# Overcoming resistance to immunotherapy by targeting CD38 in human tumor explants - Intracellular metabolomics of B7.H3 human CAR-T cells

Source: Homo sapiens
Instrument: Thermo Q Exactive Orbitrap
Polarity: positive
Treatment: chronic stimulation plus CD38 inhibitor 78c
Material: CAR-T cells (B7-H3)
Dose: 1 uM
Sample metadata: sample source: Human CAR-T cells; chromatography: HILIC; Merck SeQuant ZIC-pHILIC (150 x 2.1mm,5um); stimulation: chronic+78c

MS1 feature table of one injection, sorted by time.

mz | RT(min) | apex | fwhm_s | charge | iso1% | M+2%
79.451 | 8.73 | 3.4e5 | 13 | - | - | -
79.006 | 8.73 | 2.7e5 | 13 | - | - | -
79.450 | 8.73 | 2.4e5 | 13 | - | - | -
442.060 | 8.75 | 1.2e6 | 13 | - | - | -
283.050 | 8.75 | 9.3e5 | 13 | - | - | -
721.056 | 8.75 | 8.5e5 | 14 | - | - | -
237.108 | 8.75 | 7.8e5 | 10 | - | - | -
662.062 | 8.75 | 4.7e5 | 13 | - | - | -
603.066 | 8.75 | 3.9e5 | 12 | - | - | -
294.082 | 8.75 | 3.8e5 | 28 | - | - | -
79.007 | 8.75 | 3.8e5 | 13 | - | - | -
344.042 | 8.75 | 3.5e5 | 12 | - | - | -
261.061 | 8.75 | 2.8e5 | 20 | - | - | -
339.048 | 8.75 | 2.7e5 | 10 | - | - | -
447.051 | 8.75 | 2.5e5 | 14 | - | - | -
302.071 | 8.77 | 1.7e6 | 10 | - | - | -
269.061 | 8.77 | 7.2e5 | 15 | - | - | -
280.102 | 8.77 | 4.1e5 | 40 | - | - | -
301.075 | 8.77 | 3.9e5 | 10 | - | - | -
289.041 | 8.77 | 3.6e5 | 12 | - | - | -
556.055 | 8.77 | 3.2e5 | 12 | - | - | -
166.084 | 8.77 | 2.8e5 | 31 | - | - | -
191.084 | 8.77 | 2.7e5 | 13 | - | - | -
366.133 | 8.78 | 5.1e5 | 14 | - | - | -
307.027 | 8.78 | 5.0e5 | 14 | - | - | -
293.098 | 8.78 | 4.9e5 | 15 | - | - | -
174.998 | 8.78 | 3.6e5 | 12 | - | - | -
236.998 | 8.78 | 3.5e5 | 10 | - | - | -
232.093 | 8.78 | 3.4e5 | 6 | - | - | -
113.035 | 8.78 | 3.0e5 | 9 | - | - | -
268.064 | 8.78 | 2.9e5 | 8 | - | - | -
276.196 | 8.78 | 2.7e5 | 9 | - | - | -
310.113 | 8.78 | 2.3e5 | 5 | - | - | -
215.066 | 8.80 | 1.6e6 | 15 | - | - | -
124.073 | 8.80 | 7.9e5 | 9 | - | - | -
74.060 | 8.80 | 7.6e5 | 8 | - | - | -
245.077 | 8.80 | 6.6e5 | 9 | - | - | -
203.103 | 8.80 | 6.1e5 | 3 | - | - | -
457.140 | 8.80 | 5.5e5 | 6 | - | - | -
169.040 | 8.80 | 5.4e5 | 5 | - | - | -
170.045 | 8.80 | 5.3e5 | 13 | - | - | -
718.022 | 8.80 | 5.1e5 | 17 | - | - | -
197.056 | 8.80 | 5.0e5 | 15 | - | - | -
226.082 | 8.80 | 5.0e5 | 8 | - | - | -
716.025 | 8.80 | 4.6e5 | 17 | - | - | -
720.019 | 8.80 | 4.3e5 | 18 | - | - | -
207.098 | 8.80 | 3.5e5 | 25 | - | - | -
167.045 | 8.80 | 3.2e5 | 13 | - | - | -
157.074 | 8.80 | 2.4e5 | 11 | - | - | -
439.065 | 8.82 | 2.2e6 | 6 | - | - | -
446.159 | 8.82 | 1.3e6 | 7 | - | - | -
518.039 | 8.82 | 1.0e6 | 6 | - | - | -
422.051 | 8.82 | 8.9e5 | 5 | - | - | -
445.163 | 8.82 | 6.5e5 | 8 | - | - | -
98.984 | 8.82 | 5.2e5 | 6 | - | - | -
225.098 | 8.82 | 5.1e5 | 13 | - | - | -
550.134 | 8.82 | 4.9e5 | 6 | - | - | -
102.071 | 8.82 | 4.5e5 | 7 | - | - | -
412.118 | 8.82 | 4.0e5 | 6 | - | - | -
182.093 | 8.82 | 3.9e5 | 15 | - | - | -
133.073 | 8.82 | 3.4e5 | 7 | - | - | -
154.087 | 8.82 | 2.9e5 | 10 | - | - | -
222.112 | 8.82 | 2.8e5 | 10 | - | - | -
414.065 | 8.84 | 9.7e5 | 11 | - | - | -
117.076 | 8.84 | 9.4e5 | 11 | - | - | -
258.224 | 8.84 | 8.1e5 | 3 | - | - | -
261.605 | 8.84 | 7.7e5 | 7 | - | - | -
344.074 | 8.84 | 6.5e5 | 9 | - | - | -
211.119 | 8.84 | 5.6e5 | 17 | - | - | -
388.080 | 8.84 | 5.3e5 | 8 | - | - | -
469.198 | 8.84 | 4.2e5 | 10 | - | - | -
387.084 | 8.84 | 3.8e5 | 6 | - | - | -
166.027 | 8.84 | 2.9e5 | 11 | - | - | -
88.060 | 8.84 | 2.6e5 | 10 | - | - | -
109.076 | 8.86 | 1.9e6 | 27 | - | - | -
283.110 | 8.86 | 1.6e6 | 9 | - | - | -
257.999 | 8.86 | 1.5e6 | 14 | - | - | -
198.088 | 8.86 | 9.3e5 | 6 | - | - | -
258.084 | 8.86 | 9.2e5 | 14 | - | - | -
86.096 | 8.86 | 8.5e5 | 5 | - | - | -
294.109 | 8.86 | 7.7e5 | 13 | - | - | -
117.082 | 8.86 | 6.0e5 | 11 | - | - | -
126.103 | 8.86 | 5.1e5 | 23 | - | - | -
312.120 | 8.86 | 3.6e5 | 15 | - | - | -
305.085 | 8.86 | 2.8e5 | 6 | - | - | -
227.066 | 8.88 | 1.5e6 | 18 | - | - | -
296.065 | 8.88 | 1.1e6 | 10 | - | - | -
384.066 | 8.88 | 8.9e5 | 7 | - | - | -
165.082 | 8.88 | 8.0e5 | 14 | - | - | -
515.214 | 8.88 | 7.3e5 | 7 | - | - | -
120.095 | 8.88 | 3.7e5 | 9 | - | - | -
230.186 | 8.88 | 3.1e5 | 7 | - | - | -
84.064 | 8.88 | 2.6e5 | 20 | - | - | -
166.094 | 8.88 | 2.5e5 | 15 | - | - | -
393.103 | 8.88 | 2.4e5 | 7 | - | - | -
221.019 | 8.90 | 4.7e5 | 10 | - | - | -
71.073 | 8.90 | 4.0e5 | 8 | - | - | -
254.125 | 8.90 | 2.6e5 | 20 | - | - | -
255.109 | 8.92 | 2.2e6 | 14 | 1 | 23 | -
135.096 | 8.92 | 2.1e6 | 10 | - | - | -
175.073 | 8.92 | 9.3e5 | 11 | - | - | -
132.072 | 8.92 | 9.2e5 | 9 | - | - | -
98.984 | 8.92 | 7.9e5 | 9 | - | - | -
318.078 | 8.92 | 6.1e5 | 14 | - | - | -
186.160 | 8.92 | 6.0e5 | 25 | - | - | -
132.081 | 8.92 | 5.6e5 | 10 | - | - | -
104.103 | 8.92 | 5.3e5 | 14 | - | - | -
536.118 | 8.92 | 5.0e5 | 10 | - | - | -
240.100 | 8.92 | 4.3e5 | 15 | - | - | -
454.127 | 8.92 | 3.0e5 | 6 | - | - | -
132.117 | 8.92 | 2.8e5 | 8 | - | - | -
165.144 | 8.92 | 2.7e5 | 20 | - | - | -
166.063 | 8.92 | 2.6e5 | 11 | - | - | -
97.991 | 8.92 | 2.5e5 | 14 | - | - | -
114.066 | 8.94 | 1.3e6 | 13 | - | - | -
296.098 | 8.94 | 1.3e6 | 13 | - | - | -
133.074 | 8.94 | 1.0e6 | 7 | - | - | -
255.059 | 8.94 | 7.5e5 | 10 | - | - | -
114.055 | 8.94 | 7.4e5 | 16 | - | - | -
132.060 | 8.94 | 4.2e5 | 8 | - | - | -
278.141 | 8.94 | 3.4e5 | 8 | - | - | -
278.124 | 8.94 | 3.1e5 | 17 | - | - | -
120.045 | 8.94 | 3.1e5 | 14 | - | - | -
118.066 | 8.96 | 1.2e6 | 18 | - | - | -
431.147 | 8.96 | 6.1e5 | 7 | - | - | -
468.122 | 8.96 | 6.0e5 | 6 | - | - | -
129.102 | 8.96 | 5.8e5 | 18 | - | - | -
290.135 | 8.96 | 5.4e5 | 14 | - | - | -
156.102 | 8.96 | 2.5e5 | 43 | - | - | -
86.060 | 8.98 | 1.5e6 | 15 | - | - | -
217.082 | 8.98 | 8.3e5 | 16 | - | - | -
258.133 | 8.98 | 8.1e5 | 6 | - | - | -
303.082 | 8.98 | 6.2e5 | 13 | - | - | -
258.153 | 8.98 | 5.6e5 | 8 | - | - | -
172.108 | 8.98 | 4.4e5 | 13 | - | - | -
322.077 | 8.98 | 3.2e5 | 16 | - | - | -
212.103 | 9.00 | 1.3e6 | 14 | - | - | -
293.011 | 9.00 | 9.5e5 | 13 | - | - | -
237.108 | 9.00 | 9.1e5 | 14 | - | - | -
256.104 | 9.00 | 6.3e5 | 18 | - | - | -
358.115 | 9.00 | 6.1e5 | 7 | - | - | -
226.993 | 9.00 | 3.6e5 | 10 | - | - | -
316.114 | 9.00 | 3.2e5 | 22 | - | - | -
292.014 | 9.00 | 3.1e5 | 10 | - | - | -
274.056 | 9.00 | 2.4e5 | 7 | - | - | -
86.097 | 9.01 | 1.5e6 | 44 | - | - | -
430.109 | 9.01 | 1.5e6 | 10 | 1 | 25 | -
288.055 | 9.01 | 9.3e5 | 13 | - | - | -
309.129 | 9.01 | 8.2e5 | 9 | - | - | -
385.052 | 9.01 | 5.4e5 | 8 | - | - | -
363.071 | 9.01 | 4.1e5 | 8 | - | - | -
105.104 | 9.01 | 3.9e5 | 17 | - | - | -
187.144 | 9.01 | 3.8e5 | 529 | - | - | -
182.085 | 9.01 | 3.8e5 | 16 | - | - | -
304.114 | 9.01 | 2.4e5 | 7 | - | - | -
345.057 | 9.03 | 1.3e6 | 15 | - | - | -
100.112 | 9.03 | 7.5e5 | 17 | - | - | -
399.049 | 9.03 | 6.1e5 | 10 | - | - | -
165.095 | 9.03 | 4.9e5 | 10 | - | - | -
314.993 | 9.03 | 4.8e5 | 14 | - | - | -
189.037 | 9.03 | 3.7e5 | 9 | - | - | -
400.245 | 9.03 | 2.8e5 | 42 | - | - | -
165.098 | 9.03 | 2.5e5 | 9 | - | - | -
247.093 | 9.05 | 1.4e6 | 13 | - | - | -
176.092 | 9.05 | 7.0e5 | 14 | - | - | -
349.115 | 9.05 | 5.0e5 | 16 | - | - | -
386.119 | 9.05 | 4.5e5 | 16 | - | - | -
367.039 | 9.05 | 3.7e5 | 9 | - | - | -
370.988 | 9.05 | 2.8e5 | 12 | - | - | -
278.106 | 9.05 | 2.7e5 | 10 | - | - | -
276.119 | 9.05 | 2.3e5 | 15 | - | - | -
155.045 | 9.07 | 1.0e6 | 10 | - | - | -
258.061 | 9.07 | 8.5e5 | 9 | - | - | -
404.130 | 9.07 | 3.9e5 | 14 | - | - | -
154.057 | 9.07 | 3.8e5 | 9 | - | - | -
290.269 | 9.07 | 2.6e5 | 522 | - | - | -
104.136 | 9.07 | 2.6e5 | 12 | - | - | -
231.061 | 9.07 | 2.3e5 | 6 | - | - | -
190.108 | 9.09 | 1.6e6 | 328 | - | - | -
188.103 | 9.09 | 9.1e5 | 10 | - | - | -
119.045 | 9.09 | 8.3e5 | 10 | - | - | -
273.120 | 9.09 | 8.2e5 | 13 | - | - | -
218.114 | 9.09 | 3.4e5 | 16 | - | - | -
229.130 | 9.09 | 3.3e5 | 13 | - | - | -
261.121 | 9.09 | 3.1e5 | 15 | - | - | -
203.103 | 9.09 | 2.7e5 | 17 | - | - | -
277.103 | 9.11 | 2.0e6 | 13 | - | - | -
201.135 | 9.11 | 1.8e6 | 14 | 1 | 6 | -
307.026 | 9.11 | 3.6e5 | 10 | - | - | -
192.087 | 9.11 | 2.6e5 | 15 | - | - | -
259.093 | 9.13 | 5.9e5 | 34 | - | - | -
104.111 | 9.13 | 5.5e5 | 12 | - | - | -
111.055 | 9.13 | 4.5e5 | 71 | - | - | -
179.082 | 9.13 | 3.2e5 | 52 | - | - | -
323.095 | 9.15 | 1.7e6 | 15 | 1 | 10 | -
435.159 | 9.15 | 6.0e5 | 12 | 1 | 30 | -
214.032 | 9.15 | 4.5e5 | 12 | - | - | -
233.113 | 9.15 | 3.0e5 | 16 | - | - | -
345.077 | 9.17 | 5.1e5 | 14 | - | - | -
128.954 | 9.19 | 6.6e5 | 21 | - | - | -
